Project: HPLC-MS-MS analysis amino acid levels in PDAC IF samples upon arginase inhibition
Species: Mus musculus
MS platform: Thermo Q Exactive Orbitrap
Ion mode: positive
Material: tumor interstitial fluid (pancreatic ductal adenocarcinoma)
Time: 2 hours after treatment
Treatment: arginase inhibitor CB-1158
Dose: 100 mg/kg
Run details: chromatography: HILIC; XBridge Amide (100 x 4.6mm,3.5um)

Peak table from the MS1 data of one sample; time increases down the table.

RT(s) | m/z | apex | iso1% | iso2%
270 | 300.2012 | 6.2e5 | 11 | -
270 | 261.1306 | 4.9e5 | 11 | -
270 | 305.1566 | 3.9e5 | 12 | -
270 | 353.2316 | 2.8e5 | - | -
270 | 349.1827 | 1.8e5 | - | -
270 | 297.2015 | 7.6e4 | - | -
270 | 279.1025 | 6.9e4 | - | -
270 | 75.0756 | 4.9e4 | - | -
270 | 259.2127 | 3.5e4 | - | -
271 | 217.1044 | 4.1e5 | 9 | -
271 | 117.1134 | 1.9e5 | - | -
271 | 158.1538 | 1.5e5 | - | -
271 | 190.9240 | 7.1e4 | - | -
271 | 193.4064 | 7.0e4 | - | -
273 | 233.0783 | 4.6e5 | 10 | 8
273 | 109.0759 | 3.8e4 | - | -
276 | 180.1092 | 4.1e4 | - | -
277 | 275.1462 | 4.8e4 | - | -
277 | 192.1394 | 4.6e4 | - | -
277 | 122.0969 | 4.6e4 | - | -
277 | 137.0709 | 3.9e4 | - | -
277 | 192.1763 | 3.9e4 | - | -
279 | 174.1488 | 6.1e5 | - | -
279 | 192.1521 | 2.4e5 | - | -
279 | 225.0292 | 1.8e5 | - | -
279 | 184.0028 | 1.0e5 | - | -
279 | 250.2012 | 7.2e4 | - | -
279 | 319.1724 | 6.3e4 | - | -
279 | 82.9448 | 6.1e4 | - | -
279 | 192.0653 | 6.1e4 | - | -
279 | 248.1853 | 4.0e4 | - | -
280 | 398.3117 | 6.4e5 | 20 | -
280 | 362.2407 | 3.0e5 | 19 | -
280 | 470.3693 | 1.6e5 | 25 | -
280 | 193.1563 | 7.7e4 | - | -
280 | 192.1710 | 7.4e4 | - | -
280 | 485.2098 | 7.2e4 | - | -
280 | 175.0340 | 6.8e4 | - | -
280 | 236.1662 | 5.0e4 | - | -
280 | 459.3509 | 4.8e4 | - | -
280 | 193.1588 | 4.3e4 | - | -
280 | 388.2680 | 3.5e4 | - | -
280 | 348.2738 | 3.4e4 | - | -
282 | 491.2986 | 5.0e5 | - | -
282 | 194.1661 | 6.6e4 | - | -
282 | 138.0912 | 6.3e4 | - | -
282 | 192.2517 | 5.7e4 | - | -
282 | 192.1736 | 5.3e4 | - | -
282 | 493.2965 | 3.9e4 | - | -
283 | 192.1288 | 4.9e4 | - | -
285 | 192.0684 | 4.3e4 | - | -
285 | 267.1291 | 3.5e4 | - | -
287 | 265.1311 | 5.6e5 | - | -
287 | 249.1571 | 3.8e5 | - | -
287 | 173.0782 | 7.5e4 | - | -
287 | 192.1904 | 4.5e4 | - | -
287 | 474.3261 | 3.6e4 | - | -
289 | 139.1228 | 3.6e4 | - | -
290 | 286.2315 | 8.5e5 | - | -
290 | 357.2854 | 4.3e4 | - | -
290 | 188.9018 | 3.5e4 | - | -
293 | 394.2889 | 6.9e4 | - | -
293 | 208.1540 | 5.3e4 | - | -
293 | 280.0964 | 4.0e4 | - | -
293 | 215.1752 | 3.5e4 | - | -
295 | 273.2282 | 5.0e4 | - | -
296 | 394.3520 | 4.1e4 | - | -
296 | 86.0236 | 3.4e4 | - | -
298 | 287.2348 | 6.1e4 | - | -
298 | 253.1327 | 4.5e4 | - | -
298 | 328.2324 | 4.5e4 | - | -
299 | 61.0398 | 3.7e4 | - | -
301 | 325.8431 | 9.0e4 | - | -
301 | 286.2480 | 8.2e4 | - | -
301 | 341.8172 | 6.9e4 | - | -
301 | 165.1134 | 5.3e4 | - | -
301 | 309.8692 | 3.9e4 | - | -
301 | 302.2432 | 3.8e4 | - | -
302 | 434.3117 | 1.4e5 | - | -
302 | 120.0556 | 1.1e5 | - | -
302 | 66.0339 | 6.9e4 | - | -
302 | 414.2146 | 6.2e4 | - | -
302 | 376.2583 | 4.9e4 | - | -
302 | 100.0392 | 4.7e4 | - | -
302 | 444.3310 | 3.9e4 | - | -
302 | 185.1281 | 3.8e4 | - | -
302 | 349.1615 | 3.5e4 | - | -
304 | 123.9407 | 5.6e5 | - | -
304 | 144.9820 | 5.3e5 | - | -
304 | 124.0869 | 5.0e5 | 6 | -
304 | 79.0290 | 4.9e5 | - | -
304 | 240.8659 | 3.4e5 | - | -
304 | 141.9127 | 2.6e5 | - | -
304 | 224.8920 | 2.4e5 | - | -
304 | 298.8243 | 1.2e5 | - | -
304 | 314.7983 | 1.0e5 | - | -
304 | 107.9667 | 8.7e4 | - | -
304 | 181.8993 | 8.2e4 | - | -
304 | 242.8641 | 7.4e4 | - | -
304 | 208.9182 | 6.8e4 | - | -
304 | 99.0552 | 6.7e4 | - | -
304 | 141.1021 | 6.6e4 | - | -
304 | 300.8217 | 6.4e4 | - | -
304 | 164.9672 | 6.2e4 | - | -
304 | 148.9932 | 5.8e4 | - | -
304 | 184.0601 | 5.7e4 | - | -
304 | 316.7958 | 5.6e4 | - | -
304 | 110.0712 | 5.3e4 | - | -
304 | 282.8505 | 5.1e4 | - | -
304 | 110.0600 | 4.9e4 | - | -
304 | 438.3781 | 4.7e4 | - | -
304 | 96.0555 | 4.5e4 | - | -
304 | 111.0664 | 4.4e4 | - | -
304 | 399.7756 | 4.3e4 | - | -
304 | 134.1668 | 4.2e4 | - | -
304 | 125.9388 | 4.2e4 | - | -
304 | 143.0813 | 4.1e4 | - | -
304 | 488.3571 | 4.1e4 | - | -
304 | 482.4041 | 4.0e4 | - | -
304 | 112.0617 | 3.9e4 | - | -
304 | 356.7825 | 3.8e4 | - | -
304 | 82.0417 | 3.8e4 | - | -
304 | 194.0656 | 3.8e4 | - | -
304 | 123.0598 | 3.8e4 | - | -
304 | 177.0391 | 3.8e4 | - | -
304 | 401.7732 | 3.6e4 | - | -
305 | 215.8446 | 9.5e4 | - | -
305 | 372.2596 | 8.3e4 | - | -
305 | 393.1879 | 7.8e4 | - | -
305 | 372.7568 | 6.0e4 | - | -
305 | 374.7541 | 4.7e4 | - | -
305 | 196.9643 | 4.1e4 | - | -
306 | 114.8927 | 6.3e5 | - | -
306 | 96.9217 | 5.9e5 | - | -
306 | 372.3466 | 3.1e5 | 17 | -
306 | 374.3623 | 2.1e5 | 24 | -
306 | 98.9187 | 1.6e5 | - | -
306 | 189.0522 | 1.1e5 | - | -
306 | 199.8704 | 9.3e4 | - | -
306 | 245.1148 | 8.1e4 | - | -
306 | 102.0338 | 7.6e4 | - | -
306 | 287.7795 | 7.0e4 | - | -
306 | 172.0967 | 6.8e4 | - | -
306 | 166.0974 | 6.5e4 | - | -
306 | 127.1229 | 5.9e4 | - | -
306 | 255.8316 | 4.0e4 | - | -
306 | 93.0447 | 3.4e4 | - | -
308 | 330.3364 | 3.7e5 | - | -
308 | 81.9878 | 3.2e5 | - | -
308 | 207.1238 | 1.9e5 | - | -
308 | 416.2845 | 1.5e5 | - | -
308 | 356.3519 | 1.3e5 | - | -
308 | 360.3468 | 5.6e4 | - | -
308 | 230.1398 | 4.9e4 | - | -
308 | 123.0915 | 3.8e4 | - | -
309 | 460.3107 | 1.7e5 | - | -
309 | 481.2399 | 1.3e5 | - | -
309 | 316.3202 | 8.3e4 | - | -
309 | 328.3204 | 6.9e4 | - | -
309 | 473.3185 | 6.5e4 | - | -
309 | 344.3148 | 6.0e4 | - | -
311 | 431.2394 | 7.4e5 | - | -
311 | 387.2472 | 4.5e5 | - | -
311 | 358.2424 | 2.2e5 | - | -
311 | 314.2171 | 2.0e5 | - | -
311 | 390.7859 | 1.4e5 | - | -
311 | 383.6895 | 1.3e5 | - | -
311 | 343.1883 | 1.3e5 | - | -
311 | 193.1570 | 1.1e5 | - | -
311 | 318.2994 | 8.6e4 | - | -
311 | 175.1521 | 8.4e4 | - | -
311 | 97.0529 | 7.8e4 | - | -
311 | 466.1740 | 6.8e4 | - | -
311 | 250.2010 | 6.2e4 | - | -
311 | 182.0812 | 6.0e4 | - | -
311 | 91.0515 | 5.7e4 | - | -
311 | 270.1909 | 5.4e4 | - | -
311 | 253.1645 | 5.2e4 | - | -
311 | 246.1520 | 5.2e4 | - | -
311 | 128.1069 | 5.0e4 | - | -
312 | 300.2893 | 9.2e5 | 16 | -
312 | 228.2683 | 8.7e5 | - | -
312 | 302.3049 | 7.1e5 | 18 | -
312 | 214.2527 | 5.4e5 | - | -
312 | 298.3465 | 5.1e5 | - | -
312 | 452.3729 | 4.4e5 | - | -
312 | 270.3153 | 4.3e5 | - | -
312 | 299.1614 | 4.0e5 | - | -
312 | 96.8021 | 3.4e5 | - | -
312 | 320.2944 | 3.4e5 | - | -
312 | 200.2370 | 3.2e5 | - | -
312 | 288.2895 | 3.2e5 | - | -
312 | 326.3774 | 3.0e5 | - | -
312 | 348.3253 | 3.0e5 | - | -
312 | 432.1908 | 3.0e5 | 34 | -
312 | 454.3889 | 2.9e5 | - | -
312 | 242.2839 | 2.8e5 | - | -
312 | 244.2632 | 2.6e5 | - | -
312 | 318.2786 | 2.5e5 | - | -
312 | 286.3101 | 2.4e5 | - | -
